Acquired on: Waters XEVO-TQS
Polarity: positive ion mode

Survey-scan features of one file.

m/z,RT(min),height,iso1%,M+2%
60.945,5.92,4.3e6,-,-
162.201,5.92,4.2e6,-,-
119.318,5.92,4.1e6,-,-
142.679,5.95,4.7e6,-,-
128.022,5.95,4.5e6,-,-
300.964,5.97,5.3e6,-,-
60.689,5.97,4.5e6,-,-
300.836,5.97,4.1e6,-,-
142.807,5.98,4.0e6,-,-
117.909,6.00,4.1e6,-,-
118.934,6.00,4.0e6,-,-
144.600,6.00,3.9e6,-,-
121.430,6.02,4.4e6,-,-
301.156,6.02,4.1e6,-,-
123.990,6.03,4.8e6,-,-
157.337,6.03,4.1e6,-,-
162.265,6.03,4.0e6,-,-
159.257,6.05,4.9e6,-,-
97.620,6.05,4.1e6,-,-
59.281,6.07,5.6e6,-,-
161.497,6.07,4.3e6,-,-
145.240,6.07,4.2e6,-,-
128.214,6.08,4.5e6,-,-
161.433,6.08,4.4e6,-,-
301.028,6.10,4.9e6,-,-
96.404,6.10,4.0e6,-,-
118.037,6.12,5.3e6,-,-
128.086,6.12,4.1e6,-,-
180.442,6.13,4.6e6,-,-
127.702,6.15,4.0e6,-,-
283.043,6.15,3.9e6,-,-
199.516,6.17,4.8e6,-,-
200.220,6.17,4.2e6,-,-
164.185,6.20,5.1e6,-,-
100.116,6.20,4.7e6,-,-
162.393,6.20,4.7e6,-,-
181.211,6.23,5.2e6,-,-
176.474,6.25,5.1e6,-,-
123.670,6.25,4.5e6,-,-
282.595,6.25,4.5e6,-,-
164.249,6.25,4.3e6,-,-
98.196,6.27,4.6e6,-,-
61.073,6.27,4.4e6,-,-
88.019,6.27,4.1e6,-,-
300.708,6.30,4.7e6,-,-
198.876,6.30,4.3e6,-,-
144.664,6.30,4.1e6,-,-
144.984,6.30,4.0e6,-,-
161.561,6.32,4.4e6,-,-
142.615,6.33,4.3e6,-,-
199.388,6.33,4.3e6,-,-
199.068,6.35,5.2e6,-,-
109.013,6.37,4.6e6,-,-
110.485,6.37,4.6e6,-,-
108.821,6.37,4.0e6,-,-
140.823,6.37,3.9e6,-,-
300.516,6.38,4.8e6,-,-
108.757,6.38,4.5e6,-,-
109.205,6.40,4.4e6,-,-
124.118,6.40,4.0e6,-,-
95.444,6.42,5.4e6,-,-
109.077,6.42,4.7e6,-,-
143.703,6.42,4.2e6,-,-
149.784,6.43,4.0e6,-,-
108.885,6.43,4.0e6,-,-
163.353,6.43,3.9e6,-,-
60.625,6.45,4.2e6,-,-
160.409,6.47,4.2e6,-,-
179.226,6.47,4.0e6,-,-
143.191,6.47,3.9e6,-,-
142.871,6.48,5.1e6,-,-
149.976,6.48,4.9e6,-,-
283.043,6.48,4.0e6,-,-
60.561,6.48,3.9e6,-,-
144.792,6.52,5.0e6,-,-
144.920,6.52,4.2e6,-,-
140.375,6.52,4.1e6,-,-
60.817,6.55,5.0e6,-,-
127.766,6.57,4.3e6,-,-
145.048,6.58,4.4e6,-,-
300.452,6.58,4.2e6,-,-
144.984,6.58,4.1e6,-,-
157.337,6.60,4.9e6,-,-
164.377,6.60,4.4e6,-,-
111.317,6.60,4.3e6,-,-
161.497,6.62,4.5e6,-,-
117.589,6.68,4.5e6,-,-
123.798,6.70,5.2e6,-,-
123.862,6.72,4.1e6,-,-
162.201,6.73,4.8e6,-,-
96.276,6.73,4.8e6,-,-
87.891,6.73,4.4e6,-,-
115.989,6.73,4.3e6,-,-
74.322,6.75,4.1e6,-,-
163.417,6.77,4.8e6,-,-
98.132,6.77,4.3e6,-,-
141.399,6.78,4.8e6,-,-
118.229,6.80,4.3e6,-,-
144.600,6.80,4.0e6,-,-
160.409,6.83,4.2e6,-,-
177.370,6.83,4.1e6,-,-
133.719,6.83,4.0e6,-,-
99.796,6.85,4.0e6,-,-
181.211,6.90,4.3e6,-,-
128.150,6.90,3.9e6,-,-
149.848,6.90,3.9e6,-,-
300.964,6.93,4.9e6,-,-
300.644,6.93,4.2e6,-,-
301.220,6.93,4.1e6,-,-
179.034,6.93,4.0e6,-,-
192.539,6.95,5.5e6,-,-
117.589,6.95,4.1e6,-,-
142.615,6.97,5.1e6,-,-
60.497,6.97,4.1e6,-,-
140.887,6.98,4.7e6,-,-
164.249,6.98,4.1e6,-,-
199.452,6.98,3.9e6,-,-
55.952,7.02,4.4e6,-,-
118.101,7.03,5.0e6,-,-
300.708,7.03,4.8e6,-,-
163.289,7.07,5.7e6,-,-
110.485,7.07,4.6e6,-,-
117.909,7.07,4.6e6,-,-
121.302,7.07,4.4e6,-,-
145.176,7.08,4.2e6,-,-
123.990,7.10,4.3e6,-,-
140.823,7.10,4.3e6,-,-
118.165,7.12,5.1e6,-,-
97.620,7.12,4.6e6,-,-
144.088,7.17,4.5e6,-,-
128.150,7.17,4.0e6,-,-
87.955,7.20,4.2e6,-,-
144.856,7.20,4.2e6,-,-
301.092,7.20,4.0e6,-,-
300.836,7.22,4.5e6,-,-
300.772,7.24,4.6e6,-,-
96.404,7.24,4.5e6,-,-
282.851,7.24,4.3e6,-,-
117.461,7.29,4.8e6,-,-
117.653,7.29,4.6e6,-,-
142.679,7.29,4.0e6,-,-
117.781,7.34,5.4e6,-,-
97.748,7.34,4.8e6,-,-
101.908,7.34,4.1e6,-,-
119.318,7.39,5.5e6,-,-
111.317,7.39,4.2e6,-,-
143.191,7.39,4.0e6,-,-
127.766,7.39,4.0e6,-,-
199.004,7.40,4.2e6,-,-
115.669,7.40,4.0e6,-,-
123.798,7.42,4.7e6,-,-
144.920,7.42,4.2e6,-,-
282.851,7.45,4.8e6,-,-
123.734,7.45,4.1e6,-,-
160.409,7.45,4.0e6,-,-
164.249,7.45,3.9e6,-,-
121.430,7.47,4.9e6,-,-
178.970,7.47,3.9e6,-,-
60.689,7.50,4.7e6,-,-
179.034,7.50,4.3e6,-,-
159.257,7.50,4.2e6,-,-
161.497,7.50,4.0e6,-,-
178.714,7.54,4.4e6,-,-
96.404,7.55,4.2e6,-,-
123.606,7.55,4.1e6,-,-
300.836,7.57,7.4e6,-,-
128.086,7.57,4.3e6,-,-
141.399,7.57,4.3e6,-,-
300.644,7.57,4.2e6,-,-
144.728,7.57,4.1e6,-,-
117.845,7.59,4.9e6,-,-
218.782,7.59,4.2e6,-,-
99.284,7.59,4.0e6,-,-
117.909,7.60,4.6e6,-,-
123.990,7.62,5.1e6,-,-
161.433,7.62,4.6e6,-,-
127.894,7.62,4.2e6,-,-
145.048,7.62,4.1e6,-,-
142.679,7.64,4.5e6,-,-
87.635,7.64,4.4e6,-,-
145.112,7.64,4.0e6,-,-
148.376,7.65,4.3e6,-,-
123.670,7.65,4.3e6,-,-
122.326,7.67,4.5e6,-,-
283.043,7.72,4.4e6,-,-
142.615,7.74,4.5e6,-,-
159.257,7.75,4.4e6,-,-
61.073,7.77,4.3e6,-,-
142.231,7.82,4.6e6,-,-
97.684,7.82,4.3e6,-,-
128.086,7.82,3.9e6,-,-
124.054,7.85,4.7e6,-,-
160.409,7.85,4.6e6,-,-
282.979,7.85,4.3e6,-,-
144.856,7.85,4.0e6,-,-
163.353,7.89,4.6e6,-,-
140.759,7.89,4.1e6,-,-
164.377,7.89,4.0e6,-,-
150.040,7.89,3.9e6,-,-
60.625,7.92,4.0e6,-,-
